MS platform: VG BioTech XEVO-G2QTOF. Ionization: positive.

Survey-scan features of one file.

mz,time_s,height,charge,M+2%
340.129,242,4.1e2,-,-
312.132,242,4.2e2,-,-
453.343,243,8.9e2,1,-
504.189,243,5.9e2,-,-
154.992,243,3.8e2,-,-
147.055,243,3.5e2,-,-
504.202,243,4.2e2,-,-
175.074,243,4.9e2,-,-
287.052,243,4.4e2,-,-
193.086,243,5.5e2,-,-
363.141,243,4.5e2,-,-
453.335,244,3.6e2,-,-
163.133,244,7.9e2,-,-
189.092,244,5.6e2,-,-
215.027,244,4.5e2,-,-
503.195,244,3.9e2,-,-
347.167,244,3.6e2,-,-
397.166,244,6.7e2,-,-
186.956,244,9.3e2,-,-
363.136,245,3.7e2,-,-
461.128,245,5.6e2,-,-
110.018,246,4.0e2,-,-
202.122,246,3.6e2,-,-
210.113,246,4.3e2,-,-
279.094,246,3.9e2,-,-
110.020,246,5.2e2,-,-
171.994,246,4.2e2,-,-
434.115,247,3.7e2,-,-
251.178,247,3.6e2,-,-
397.164,247,9.8e2,-,-
128.950,247,5.3e2,-,-
237.113,247,6.9e2,-,-
111.984,247,3.7e2,-,-
169.977,248,9.0e2,-,-
343.121,248,4.1e2,-,-
110.020,248,4.6e2,-,-
175.147,248,4.4e2,-,-
171.990,248,3.5e2,-,-
397.173,248,4.3e2,-,-
201.054,248,8.9e2,-,-
177.057,248,6.8e2,-,-
111.019,248,4.6e2,-,-
499.260,248,3.9e2,-,-
116.070,248,4.2e2,-,-
339.111,249,5.4e2,-,-
473.179,249,5.1e2,-,-
489.137,249,5.8e2,-,-
154.990,249,5.7e2,-,-
179.068,249,4.5e2,-,-
397.157,249,4.4e2,-,-
147.044,249,3.8e2,-,-
337.105,249,8.5e2,-,-
177.055,249,1.0e3,-,-
197.118,249,3.7e2,-,-
219.064,250,4.6e2,-,-
441.133,250,4.5e2,1,-
111.020,250,3.9e2,-,-
343.116,250,4.9e2,-,-
137.060,250,5.7e2,-,-
123.043,250,5.0e2,-,-
123.047,250,3.6e2,-,-
183.065,251,9.9e2,-,-
130.966,251,6.4e2,-,-
441.141,251,5.8e2,-,-
512.204,251,7.4e2,1,-
182.985,251,4.7e2,-,-
182.190,252,7.7e2,-,-
337.108,252,4.1e2,-,-
224.068,252,9.9e2,-,-
471.127,252,3.6e2,-,-
207.137,252,4.1e2,-,-
111.022,252,3.5e2,-,-
326.113,252,3.7e2,-,-
337.101,252,5.6e2,-,-
110.020,252,4.3e2,-,-
379.049,252,5.8e2,-,-
1181.304,252,3.9e2,-,-
458.125,253,3.6e2,-,-
229.977,253,4.9e2,-,-
226.080,253,4.1e2,-,-
186.957,253,5.5e2,-,-
192.040,253,4.1e2,-,-
351.017,253,3.8e2,-,-
1075.135,253,3.6e2,-,-
350.006,253,5.9e2,-,-
391.068,253,4.1e2,-,-
489.135,253,3.5e2,1,-
363.068,253,7.1e2,-,-
1076.188,253,4.5e2,-,-
392.040,253,6.7e2,-,-
527.111,253,4.7e2,-,-
395.002,253,5.6e2,-,-
186.953,253,4.0e2,-,-
1077.163,254,4.3e2,-,-
210.071,254,3.6e2,-,-
193.049,254,8.6e2,-,-
358.114,254,6.9e2,1,-
192.043,254,6.3e2,-,-
1021.240,254,6.1e2,-,-
433.109,254,5.7e2,-,-
209.041,254,5.7e2,-,-
809.325,254,5.3e2,-,-
680.160,254,4.5e2,-,-
619.077,254,4.4e2,-,-
167.070,254,3.7e2,-,-
369.098,254,8.7e2,-,-
191.033,254,4.0e2,-,-
531.110,254,4.8e2,-,-
514.103,254,8.3e2,-,-
384.114,254,6.4e2,-,-
219.101,254,4.4e2,-,-
339.104,254,4.2e2,-,-
385.125,254,3.8e2,-,-
363.064,254,6.4e2,-,-
177.057,254,5.2e2,-,-
503.124,254,4.7e2,-,-
464.204,254,4.5e2,-,-
547.147,254,4.3e2,-,-
401.121,254,3.7e2,-,-
1416.243,254,3.6e2,1,43
527.099,255,9.9e2,-,-
393.080,255,5.6e2,-,-
503.117,255,8.6e2,-,-
1183.310,255,8.2e2,-,-
1019.231,255,4.0e2,-,-
885.215,255,3.8e2,-,-
192.039,255,3.7e2,-,-
369.095,255,7.7e2,-,-
1074.159,255,5.0e2,-,-
531.116,255,4.5e2,-,-
223.057,255,4.0e2,-,-
391.064,255,8.1e2,-,-
545.128,255,7.2e2,-,-
194.057,255,5.2e2,-,-
317.103,255,5.2e2,-,-
665.129,255,3.6e2,-,-
1076.158,255,6.5e2,1,15
1183.270,255,4.0e2,-,-
116.069,255,3.6e2,-,-
275.053,255,6.8e2,-,-
384.118,255,6.8e2,-,-
436.182,255,6.4e2,-,-
633.108,255,9.3e2,1,-
813.154,255,6.1e2,-,-
987.205,255,5.2e2,-,-
342.090,255,5.0e2,-,-
137.058,255,4.4e2,-,-
681.172,255,8.2e2,-,-
355.065,255,4.6e2,-,-
155.071,255,5.6e2,-,-
206.058,255,5.2e2,-,-
441.128,256,8.1e2,-,-
392.042,256,7.7e2,-,-
192.041,256,4.9e2,-,-
547.145,256,4.6e2,-,-
148.047,256,6.2e2,-,-
574.270,256,6.8e2,1,-
464.197,256,5.5e2,-,-
177.046,256,4.3e2,-,-
633.120,256,4.3e2,-,-
562.164,256,4.2e2,-,-
350.015,256,3.7e2,-,-
680.149,256,4.2e2,-,-
385.123,256,3.7e2,-,-
514.106,256,8.2e2,-,-
137.061,256,6.4e2,-,-
464.219,256,5.2e2,-,-
436.183,256,5.1e2,1,-
275.139,256,4.2e2,-,-
1182.279,256,1.0e3,-,-
469.187,256,6.6e2,-,-
177.054,256,3.6e2,-,-
275.056,256,6.2e2,-,-
545.121,256,5.4e2,-,-
229.976,256,4.6e2,-,-
442.141,257,3.5e2,-,-
335.165,257,5.6e2,-,-
127.039,257,4.9e2,-,-
325.110,257,4.6e2,-,-
330.115,257,3.7e2,-,-
332.122,257,3.7e2,-,-
207.140,257,5.9e2,-,-
130.967,257,4.0e2,-,-
469.183,257,7.6e2,-,-
182.984,257,5.6e2,-,-
323.072,257,4.2e2,-,-
148.049,257,3.6e2,-,-
351.086,257,3.6e2,-,-
169.978,257,5.0e2,-,-
391.068,257,4.8e2,-,-
436.031,257,5.3e2,-,-
335.160,258,7.6e2,-,-
365.172,258,3.7e2,-,-
680.154,258,3.5e2,-,-
363.068,258,6.7e2,-,-
207.136,258,6.5e2,-,-
358.119,258,7.3e2,-,-
207.138,258,6.8e2,1,14
395.005,258,4.8e2,1,42
128.953,258,4.4e2,-,-
435.027,258,8.5e2,-,-
176.069,258,4.8e2,-,-
119.051,258,4.0e2,-,-
182.988,259,4.9e2,-,-
734.085,259,3.8e2,-,-
128.951,259,4.4e2,-,-
225.074,259,8.2e2,-,-
111.020,259,3.6e2,-,-
391.070,259,6.0e2,-,-
395.008,259,5.6e2,-,-
391.061,260,3.6e2,-,-
649.139,260,6.7e2,-,-
207.140,261,4.8e2,-,-
147.041,261,3.7e2,-,-
287.057,261,5.5e2,-,-
169.978,261,7.8e2,-,-
305.150,261,4.4e2,-,-
369.121,261,4.0e2,-,-
341.141,261,6.2e2,-,-
331.121,262,7.1e2,-,-
231.062,262,3.5e2,-,-
341.133,262,3.8e2,-,-
177.054,262,3.7e2,-,-
110.021,262,5.0e2,-,-
383.149,262,3.5e2,-,-
209.153,262,4.0e2,-,-
165.102,262,8.8e2,-,-
793.294,263,4.5e2,-,-
369.119,263,3.7e2,-,-
167.074,263,3.9e2,-,-
325.060,263,3.8e2,-,-
186.953,263,7.4e2,-,-
265.109,263,5.1e2,-,-
355.118,263,1.0e3,-,-
224.070,263,4.1e2,-,-
401.158,263,8.4e2,-,-
383.151,263,3.5e2,-,-
154.991,263,5.2e2,-,-
339.075,263,3.9e2,-,-
205.090,263,5.1e2,-,-
177.055,263,4.7e2,-,-
325.110,264,4.6e2,-,-
111.020,264,4.3e2,-,-
342.155,264,6.8e2,-,-
109.101,264,4.9e2,-,-
184.142,264,7.2e2,-,-
325.106,265,4.5e2,1,-
517.129,265,4.0e2,-,-
339.069,265,3.9e2,-,-
383.108,265,6.4e2,-,-
331.119,265,6.0e2,-,-
191.035,265,5.7e2,-,-
648.116,265,7.4e2,1,-
182.985,265,5.7e2,-,-
335.066,265,4.5e2,-,-
340.077,265,4.1e2,-,-
169.977,266,6.8e2,-,-
383.114,266,5.5e2,-,-
517.136,266,4.5e2,-,-
648.128,266,9.7e2,-,-
231.053,266,4.8e2,-,-
128.951,267,6.9e2,-,-
559.203,267,6.0e2,-,-
130.967,267,7.8e2,-,-
189.128,267,3.5e2,-,-
317.049,267,5.5e2,1,-
184.141,267,3.7e2,-,-
182.081,267,6.6e2,-,-
137.097,267,4.1e2,-,-
186.956,267,9.7e2,-,-
335.060,267,9.4e2,-,-
340.080,267,5.5e2,-,-
335.166,267,4.0e2,-,-
182.082,268,7.4e2,-,-
127.039,268,5.0e2,-,-
238.117,268,4.1e2,-,-
164.070,268,3.5e2,-,-
154.990,268,5.1e2,-,-
512.208,268,3.9e2,-,-
186.956,268,9.5e2,-,-
476.216,268,4.2e2,-,-
141.957,268,3.9e2,-,-
111.023,268,5.6e2,-,-
494.243,268,5.7e2,1,-
203.108,269,6.3e2,-,-
182.985,269,4.7e2,-,-
648.116,269,4.0e2,-,-
231.052,269,4.6e2,-,-
110.019,269,3.6e2,-,-
340.076,269,4.1e2,-,-
209.151,270,6.4e2,-,-
517.133,270,5.7e2,1,-
237.117,270,4.7e2,-,-
748.328,270,9.3e2,1,-
110.021,270,5.6e2,-,-
209.154,271,6.8e2,-,-
110.019,271,3.8e2,-,-
207.135,271,3.6e2,-,-
517.131,271,6.0e2,-,-
383.116,271,4.0e2,1,-
182.987,271,4.5e2,-,-
355.116,271,5.8e2,1,-
472.159,271,4.0e2,-,-
355.121,271,6.2e2,1,-
648.118,271,4.4e2,-,-
748.328,272,6.6e2,-,-
182.986,272,6.3e2,-,-
325.105,272,3.9e2,-,-
747.316,272,1.0e3,-,-
171.993,272,3.6e2,-,-
154.991,273,5.9e2,-,-
340.077,273,3.6e2,-,-
123.045,273,9.4e2,-,-
105.034,273,4.0e2,-,-
369.117,274,3.9e2,-,-
367.044,274,9.1e2,-,-
351.071,274,4.6e2,-,-
207.138,274,3.9e2,-,-
137.060,274,9.0e2,-,-
487.121,274,7.5e2,-,-
197.080,274,5.4e2,-,-
225.074,274,4.4e2,-,-
487.127,274,7.2e2,1,-
155.070,275,7.8e2,-,-
367.039,275,7.3e2,-,-
163.038,275,5.1e2,-,-
225.079,275,4.2e2,-,-
367.045,275,6.0e2,-,-
149.024,275,5.1e2,-,-
209.158,275,4.5e2,-,-
824.328,275,3.5e2,-,-
823.336,275,7.0e2,-,-
781.327,275,7.4e2,1,-
111.021,275,5.7e2,-,-
487.116,275,4.8e2,-,-
335.056,275,4.3e2,-,-
127.039,276,6.0e2,-,-
186.956,276,8.3e2,-,-
179.108,276,3.8e2,-,-
824.358,276,3.6e2,-,-
781.337,276,7.8e2,1,30
619.278,276,5.7e2,1,-
182.983,276,3.8e2,-,-
635.268,276,3.6e2,-,-
231.051,276,5.2e2,-,-
209.154,276,8.2e2,-,-
369.121,276,4.3e2,-,-
111.022,277,4.9e2,-,-
409.089,277,4.0e2,-,-
191.144,277,1.0e3,-,-
149.045,277,6.4e2,-,-
133.104,277,5.4e2,-,-
169.981,277,4.9e2,-,-
335.060,277,4.3e2,-,-
648.130,277,4.2e2,-,-
133.101,277,5.9e2,-,-
110.020,277,4.7e2,-,-
231.050,277,4.0e2,-,-
182.985,278,6.2e2,-,-
502.177,278,4.3e2,-,-
355.117,278,7.3e2,-,-
197.119,278,5.1e2,-,-
111.021,278,4.7e2,-,-
161.098,278,3.6e2,-,-
175.042,279,3.7e2,-,-
369.118,279,6.9e2,-,-
647.125,279,9.5e2,-,-
1202.396,279,5.3e2,-,-
631.145,280,4.6e2,-,-
351.108,280,9.1e2,-,-
182.986,280,7.7e2,-,-
647.112,280,4.8e2,-,-
662.279,280,3.8e2,1,-
352.104,281,3.6e2,-,-
577.176,281,7.4e2,-,-
148.076,281,6.6e2,-,-
662.293,281,4.3e2,-,-
175.039,281,3.9e2,-,-
284.115,281,4.0e2,-,-
279.095,283,3.6e2,-,-
146.060,283,1.0e3,-,-
647.115,283,5.5e2,-,-
186.954,283,8.1e2,-,-
171.993,283,3.6e2,-,-
465.088,283,6.5e2,-,-
186.957,284,8.5e2,-,-
205.122,284,4.3e2,-,-
287.059,284,4.3e2,-,-
169.977,284,7.1e2,-,-
146.062,284,3.9e2,-,-
182.985,284,5.1e2,-,-
171.103,285,5.9e2,-,-
111.020,285,5.4e2,-,-
182.988,285,3.5e2,-,-
182.083,285,3.8e2,-,-
110.019,286,5.3e2,-,-
159.065,286,1.0e3,-,-
722.286,286,5.0e2,-,-
182.080,286,3.7e2,-,-
169.978,286,7.7e2,-,-
